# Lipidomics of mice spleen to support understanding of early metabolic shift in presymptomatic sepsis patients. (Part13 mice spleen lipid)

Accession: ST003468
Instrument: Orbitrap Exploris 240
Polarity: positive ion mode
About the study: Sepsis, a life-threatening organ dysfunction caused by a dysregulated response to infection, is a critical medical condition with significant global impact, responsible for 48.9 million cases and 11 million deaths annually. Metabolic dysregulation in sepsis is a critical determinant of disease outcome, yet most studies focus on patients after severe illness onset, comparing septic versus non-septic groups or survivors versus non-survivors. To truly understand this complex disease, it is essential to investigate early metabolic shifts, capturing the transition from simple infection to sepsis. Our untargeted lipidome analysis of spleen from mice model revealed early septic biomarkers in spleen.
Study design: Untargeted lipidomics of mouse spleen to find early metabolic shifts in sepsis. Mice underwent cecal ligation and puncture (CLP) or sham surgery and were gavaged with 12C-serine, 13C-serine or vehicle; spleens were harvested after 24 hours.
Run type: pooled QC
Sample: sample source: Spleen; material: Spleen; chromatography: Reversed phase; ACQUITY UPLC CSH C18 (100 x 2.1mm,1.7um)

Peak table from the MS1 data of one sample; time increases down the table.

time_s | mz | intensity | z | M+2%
32 | 241.215 | 2.3e6 | 2 | -
33 | 221.170 | 3.4e6 | 2 | -
33 | 362.759 | 2.6e6 | 2 | -
33 | 256.850 | 1.7e6 | - | -
33 | 441.333 | 1.5e6 | 1 | -
33 | 469.363 | 1.2e6 | 1 | -
33 | 235.185 | 1.2e6 | - | -
33 | 265.196 | 9.7e5 | - | -
33 | 406.785 | 8.8e5 | 2 | -
33 | 315.204 | 8.4e5 | 2 | -
33 | 219.712 | 8.3e5 | 2 | -
33 | 456.793 | 8.2e5 | - | -
33 | 258.110 | 6.6e5 | - | -
33 | 529.385 | 6.0e5 | - | -
33 | 258.170 | 3.5e5 | - | -
34 | 302.196 | 4.1e6 | 1 | -
34 | 346.222 | 3.1e6 | 1 | -
34 | 768.537 | 3.0e6 | 1 | -
34 | 204.123 | 1.8e6 | - | -
34 | 629.400 | 1.3e6 | 1 | -
34 | 307.044 | 1.1e6 | - | -
34 | 293.191 | 1.0e6 | - | -
34 | 608.385 | 9.6e5 | - | -
34 | 239.248 | 8.3e5 | - | -
34 | 652.411 | 8.3e5 | 1 | -
34 | 696.437 | 5.6e5 | - | -
34 | 290.127 | 3.2e5 | - | -
34 | 585.375 | 2.3e6 | 1 | -
34 | 388.254 | 1.8e6 | - | -
34 | 476.307 | 1.8e6 | - | -
34 | 520.333 | 1.6e6 | - | -
34 | 432.280 | 1.6e6 | 1 | -
34 | 246.206 | 1.5e6 | - | -
34 | 564.359 | 1.3e6 | 1 | -
34 | 322.212 | 4.1e5 | - | -
35 | 344.228 | 1.0e6 | - | -
35 | 327.201 | 7.9e5 | - | -
35 | 457.295 | 5.0e5 | - | -
36 | 460.254 | 4.6e6 | - | -
36 | 526.361 | 4.5e6 | 2 | -
36 | 309.127 | 3.1e6 | - | -
36 | 248.222 | 2.7e6 | - | -
36 | 351.243 | 1.9e6 | 3 | -
36 | 213.139 | 1.7e6 | - | -
36 | 278.186 | 1.1e6 | - | -
36 | 330.228 | 1.0e6 | - | -
36 | 319.148 | 9.8e5 | - | -
36 | 283.175 | 9.1e5 | - | -
36 | 435.281 | 4.6e5 | - | -
36 | 416.228 | 2.3e6 | - | -
36 | 347.204 | 1.9e6 | - | -
36 | 279.116 | 1.5e6 | - | -
36 | 325.222 | 1.2e6 | - | -
36 | 419.775 | 9.3e5 | - | -
37 | 358.259 | 3.0e6 | - | -
37 | 574.285 | 1.6e6 | - | -
37 | 414.337 | 1.4e6 | - | -
37 | 699.405 | 1.2e6 | - | -
37 | 576.369 | 1.2e6 | - | -
37 | 298.201 | 7.8e5 | - | -
38 | 203.086 | 3.2e6 | - | -
38 | 389.254 | 2.1e6 | - | -
38 | 471.306 | 1.1e6 | - | -
38 | 367.168 | 9.1e5 | - | -
38 | 224.084 | 1.6e6 | - | -
38 | 298.216 | 7.6e5 | - | -
38 | 383.264 | 6.2e5 | - | -
39 | 219.174 | 2.1e6 | - | -
39 | 236.025 | 1.5e6 | - | -
39 | 384.295 | 1.4e6 | - | -
39 | 292.263 | 1.1e6 | - | -
39 | 226.180 | 5.1e5 | - | -
39 | 357.214 | 2.9e6 | 2 | -
39 | 367.269 | 2.6e6 | - | -
39 | 375.210 | 2.3e6 | 1 | -
39 | 445.636 | 1.5e6 | - | -
39 | 309.227 | 1.5e6 | - | -
39 | 429.220 | 9.8e5 | - | -
39 | 372.242 | 9.5e5 | - | -
39 | 217.106 | 8.4e5 | - | -
39 | 207.159 | 5.5e5 | - | -
39 | 273.167 | 3.9e5 | - | -
40 | 344.207 | 3.3e6 | 1 | -
40 | 724.966 | 2.1e6 | 2 | -
40 | 483.646 | 1.5e6 | 3 | -
40 | 442.337 | 1.4e6 | - | -
40 | 267.149 | 6.0e5 | - | -
40 | 235.090 | 5.7e5 | - | -
41 | 399.070 | 1.8e6 | - | -
41 | 667.950 | 1.5e6 | 2 | -
41 | 401.068 | 8.3e5 | - | -
41 | 712.412 | 6.0e5 | - | -
41 | 330.190 | 3.8e5 | - | -
41 | 717.958 | 3.7e5 | - | -
41 | 445.970 | 1.5e6 | 3 | -
41 | 219.712 | 7.2e5 | - | -
42 | 498.803 | 2.8e6 | 2 | -
42 | 439.101 | 1.9e6 | 1 | 48
42 | 996.601 | 1.3e6 | 1 | -
42 | 627.386 | 1.2e6 | - | -
